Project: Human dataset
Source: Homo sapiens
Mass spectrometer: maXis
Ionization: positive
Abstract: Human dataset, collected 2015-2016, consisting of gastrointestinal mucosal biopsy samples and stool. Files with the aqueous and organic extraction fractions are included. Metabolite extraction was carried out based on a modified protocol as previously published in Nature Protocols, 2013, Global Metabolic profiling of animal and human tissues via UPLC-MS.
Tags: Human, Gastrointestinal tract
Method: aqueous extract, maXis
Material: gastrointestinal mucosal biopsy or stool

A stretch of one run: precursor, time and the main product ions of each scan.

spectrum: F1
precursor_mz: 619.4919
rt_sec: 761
mz: [619.4924,558.0159,541.0120,540.0088,477.9918,475.9939,457.9813,455.9884,415.9741,413.9757,395.9654,393.9715,373.9651,351.9622,340.2550,339.2515,331.9546,329.9597,309.9535,289.9461,287.9490,125.9920]
height: [33,46,12,100,37,26,6,21,14,12,8,19,5,6,8,35,19,5,7,6,7,5]

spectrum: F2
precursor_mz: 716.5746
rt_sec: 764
mz: [699.5742,698.5653,538.5212,537.5142,536.5078,520.5092,519.4995,518.4980,508.4992,507.4989,506.4993,283.2831,282.2821,272.2595,266.2825,265.2749,264.2711,254.2467,253.2737,252.2710,247.2476]
height: [4,4,3,8,24,4,10,29,2,5,7,4,13,4,3,22,100,2,7,23,3]

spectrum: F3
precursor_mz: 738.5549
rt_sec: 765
mz: [738.5571,630.6557,601.4990,593.3271,587.9166,576.4844,523.4085,488.3755,485.3349,484.3309,472.1063,462.0795,459.2595,416.3703,337.1754,323.2193,322.2444,301.0077,209.0188,162.9085,149.0261,136.1224]
height: [100,2,2,2,2,3,2,3,3,3,3,3,3,2,2,2,2,3,2,2,2,2]

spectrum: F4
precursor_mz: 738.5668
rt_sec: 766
mz: [738.5652,736.5184,732.7036,529.6915,523.2654,521.7795,513.3278,485.8638,461.2144,396.8490,359.2397,357.2044,355.2113,350.6974,337.1397,301.0220,289.3258,210.2620,184.1002,146.9148,133.0956,123.1196]
height: [100,3,3,3,2,2,2,2,2,2,2,2,2,2,2,2,3,2,2,2,2,2]

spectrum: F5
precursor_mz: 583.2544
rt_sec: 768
mz: [583.2535,562.0729,558.0306,517.6878,496.0203,453.7489,442.3885,413.9891,402.6636,384.2360,373.2306,346.2152,302.1464,235.1354,233.1267,218.0607,193.1218,184.0731,182.9045,156.1361,148.0930,146.0656]
height: [100,2,4,2,2,2,2,2,2,2,2,2,2,2,2,2,2,2,2,2,2,2]

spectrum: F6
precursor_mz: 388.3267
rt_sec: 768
mz: [367.2054,331.9481,323.1952,311.8049,305.8629,302.0543,295.8302,260.9211,255.0625,233.1026,217.8905,199.0365,149.0273,130.0659,129.0613,123.1000,115.9702,114.0813,110.9146,109.1018,105.0714,99.1087]
height: [5,6,5,5,5,6,7,5,7,5,5,5,100,6,6,5,7,7,6,5,5,5]

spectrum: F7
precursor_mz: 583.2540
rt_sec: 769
mz: [583.2518,581.4930,558.0295,469.3953,400.0823,397.1300,392.2175,345.1284,310.3111,274.9328,255.1448,248.9281,245.2474,227.0422,208.1258,189.0386,177.1886,177.1066,174.0382,156.9816,150.0451,113.9942]
height: [100,4,7,4,4,5,4,4,4,5,4,4,4,4,4,4,4,4,5,4,4,5]

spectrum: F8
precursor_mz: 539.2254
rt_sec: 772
mz: [539.2274,537.6220,536.6335,522.5970,423.2710,420.9027,393.3145,377.0765,369.0103,354.8039,282.1554,258.1222,223.0494,197.0809,191.1057,184.0109,169.0836,169.0397,165.1674,158.9678,157.0214,148.1267]
height: [100,5,4,4,4,4,4,4,4,4,4,4,5,4,3,4,4,5,5,4,6,4]

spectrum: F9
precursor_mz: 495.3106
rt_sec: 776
mz: [495.3099,493.3167,493.2317,492.3477,492.3169,421.3959,357.7266,356.3106,352.0535,345.8895,326.9975,322.9590,306.1338,296.8257,279.8329,269.3098,228.9571,185.8951,169.0241,158.9728,123.1197,111.9869]
height: [100,7,8,12,7,8,8,19,9,9,7,7,8,8,8,7,8,7,9,7,8,10]

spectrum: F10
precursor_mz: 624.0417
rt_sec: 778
mz: [624.0379,622.0368,558.0223,540.0132,477.9954,475.9995,455.9920,415.9746,413.9808,393.9749,331.9577]
height: [3,100,5,16,5,4,3,3,3,4,3]

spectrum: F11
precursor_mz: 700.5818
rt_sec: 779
mz: [682.5670,522.5247,521.5195,520.5167,504.5140,503.5133,502.5056,475.6643,285.8170,282.2842,279.1720,267.2851,266.2751,265.2721,264.3119,264.2722,256.2714,252.2720,233.9231,196.0922,184.8955,184.0754]
height: [8,3,11,15,5,5,9,3,4,14,4,3,3,31,5,100,4,23,4,4,5,17]

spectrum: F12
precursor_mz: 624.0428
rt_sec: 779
mz: [624.0444,622.0381,558.0259,541.0159,540.0123,477.9948,475.9999,455.9939,415.9781,393.9746]
height: [3,100,6,3,14,6,4,3,3,4]

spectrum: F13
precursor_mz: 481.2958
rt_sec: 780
mz: [481.2962,448.2578,422.3159,409.0919,343.2265,341.3179,307.9983,274.0450,272.8616,264.2752,258.9412,236.2403,219.1810,187.0384,184.8969,178.9744,177.1362,176.0743,138.9335,137.0631,123.1179,100.0750]
height: [100,8,12,8,7,9,9,9,8,26,8,21,7,10,11,10,8,9,9,8,9,7]

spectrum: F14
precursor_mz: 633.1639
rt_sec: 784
mz: [633.1640,433.1219,374.1216,361.0365,360.0572,358.0754,357.0745,356.0816,355.0776,349.2097,302.0573,301.0701,299.1073,269.0068,267.8373,229.0533,225.0687,208.0311,195.0962,185.0207,154.0860,129.1062]
height: [100,6,10,9,9,14,10,13,11,9,6,7,7,7,9,6,12,6,8,7,7,8]

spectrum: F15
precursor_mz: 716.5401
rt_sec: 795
mz: [577.5272,576.5229,575.6435,575.5164,454.3071,337.2854,314.2852,313.2849,307.2875,306.2905,264.2734,263.2441,245.2291,239.2439,207.1752,184.0764,173.0173,163.1512,123.1194,119.0841,110.1102,95.0881]
height: [9,38,3,100,4,4,5,4,5,3,6,4,5,5,5,11,3,5,10,4,3,6]

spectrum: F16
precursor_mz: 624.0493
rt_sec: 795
mz: [624.0494,622.0461,558.0320,541.0186,540.0202,478.0013,476.0045,455.9991,393.9805]
height: [3,100,5,3,14,5,3,3,3]

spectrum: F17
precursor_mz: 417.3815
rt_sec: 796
mz: [417.3839,415.3792,415.3103,407.0475,403.2385,374.2334,315.1273,276.2868,257.1591,256.8882,249.2172,201.0117,185.1157,184.0810,174.9996,163.0795,163.0211,150.0280,149.0526,149.0277,135.9736,117.9718]
height: [30,8,9,9,10,9,8,10,9,7,7,9,8,10,11,8,9,15,9,100,7,8]

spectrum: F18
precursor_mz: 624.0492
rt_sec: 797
mz: [622.0458,558.0297,541.0239,540.0183,478.0012,476.0071,455.9981,393.9789,331.9623]
height: [100,6,2,15,7,4,4,4,2]

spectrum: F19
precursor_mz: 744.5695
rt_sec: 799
mz: [744.5707,741.5192,703.4874,603.5437,602.6340,602.5365,601.5319,575.3716,463.3643,385.2830,364.2672,339.2985,337.2872,279.2866,266.2862,265.2606,186.0777,185.0837,184.0769,135.1244,125.0047,109.1000]
height: [6,4,5,7,4,33,50,5,4,23,11,6,8,4,5,10,6,7,100,5,5,8]

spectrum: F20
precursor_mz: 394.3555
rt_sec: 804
mz: [394.3555,324.2704,323.2673,322.2577,135.1029,134.0990]
height: [100,1,4,2,2,13]

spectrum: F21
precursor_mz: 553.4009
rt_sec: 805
mz: [553.3984,551.6392,551.1347,550.6381,538.5425,418.3888,409.0573,399.2348,331.1036,315.2450,315.1857,314.1896,314.1317,313.1872,307.7350,282.2836,264.2680,264.2088,263.2076,175.1540,156.0809,115.0746]
height: [42,4,3,3,4,3,3,3,3,3,10,30,3,100,3,3,4,3,6,3,3,3]

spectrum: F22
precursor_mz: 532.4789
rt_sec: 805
mz: [532.4800,399.3742,347.3022,347.2244,325.0513,321.0179,304.2405,285.8293,264.2702,264.1054,262.2758,250.2590,247.1837,226.9485,189.0162,125.1369,115.0213,110.0763,106.9949,106.0047,105.0008,98.0171]
height: [100,12,13,14,17,14,13,13,12,12,12,12,12,12,15,13,13,14,12,14,49,13]

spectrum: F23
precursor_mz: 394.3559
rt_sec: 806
mz: [394.3555,324.2710,323.2665,322.2600,135.1021,134.0989]
height: [100,1,4,3,2,19]

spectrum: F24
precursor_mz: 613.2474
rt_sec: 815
mz: [613.2465,574.4542,548.4006,547.5677,496.2503,447.2682,407.2756,393.3050,379.0788,369.1289,351.2577,343.7783,332.2631,324.8231,285.0310,283.2752,248.8122,195.0603,193.0140,165.1323,147.0546,119.0862]
height: [100,4,3,3,4,3,4,4,4,4,4,4,4,4,4,4,5,4,4,5,5,4]

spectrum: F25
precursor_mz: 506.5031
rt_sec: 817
mz: [503.3950,423.2127,374.1708,319.1971,301.1764,283.0403,270.2887,269.2709,268.2708,265.2794,264.2756,256.0649,251.2606,250.2583,239.2576,238.2569,238.0136,215.2308,185.1393,176.0655,116.0854,109.1067]
height: [10,11,9,11,10,10,12,10,16,17,34,9,36,100,17,27,9,11,12,11,9,10]

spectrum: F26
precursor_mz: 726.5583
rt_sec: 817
mz: [585.5309,538.8011,511.3781,391.2841,390.2846,364.2961,342.7756,338.2828,337.2820,332.2984,295.3201,287.3336,279.2740,235.2098,151.1537,149.1354,146.9915,139.1132,137.1345,133.1026,119.0880,95.0854]
height: [9,7,8,9,10,7,8,33,100,7,7,9,9,7,7,8,8,7,8,7,8,7]

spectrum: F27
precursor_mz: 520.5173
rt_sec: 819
mz: [501.3662,460.3879,351.3058,282.3176,282.2843,275.9744,268.2721,265.2729,264.2744,263.2139,252.2760,250.2610,214.9882,190.9026,184.0747,170.1934,165.1691,156.1724,123.1169,122.1088,121.9112,104.1030]
height: [9,9,9,12,14,10,11,29,100,14,18,60,9,11,9,13,11,10,12,10,10,13]

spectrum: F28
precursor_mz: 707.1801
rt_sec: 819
mz: [707.1824,705.4973,489.2495,433.0852,430.1695,395.2724,371.1147,360.0369,359.0833,359.0231,357.0736,311.1890,301.0709,300.0683,286.0236,285.0122,229.1997,224.0677,184.0766,150.1456,124.9966,124.0915]
height: [68,26,15,14,12,13,16,12,14,11,30,13,21,12,12,14,11,18,100,12,12,14]

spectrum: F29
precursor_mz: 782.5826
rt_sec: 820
mz: [782.5803,780.5668,723.4867,722.4946,721.4874,615.4041,598.4971,597.4968,577.5170,576.5125,575.5128,495.4199,427.1422,329.2535,185.0798,184.0763,175.1588,146.9838,139.1527,133.0999,124.9982,98.9974]
height: [11,25,6,5,8,4,10,21,5,6,12,4,4,3,12,100,4,20,5,3,4,3]

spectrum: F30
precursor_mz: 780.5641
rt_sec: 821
mz: [780.5604,778.5433,777.9143,767.4272,723.4955,722.4948,721.4905,632.4119,598.5001,597.4930,576.5121,575.5127,467.2706,409.2800,385.2812,243.1734,193.1698,185.0810,184.0759,153.0994,146.9833,136.9756]
height: [37,9,6,5,5,6,21,5,12,31,11,16,5,7,7,5,6,9,100,7,52,5]
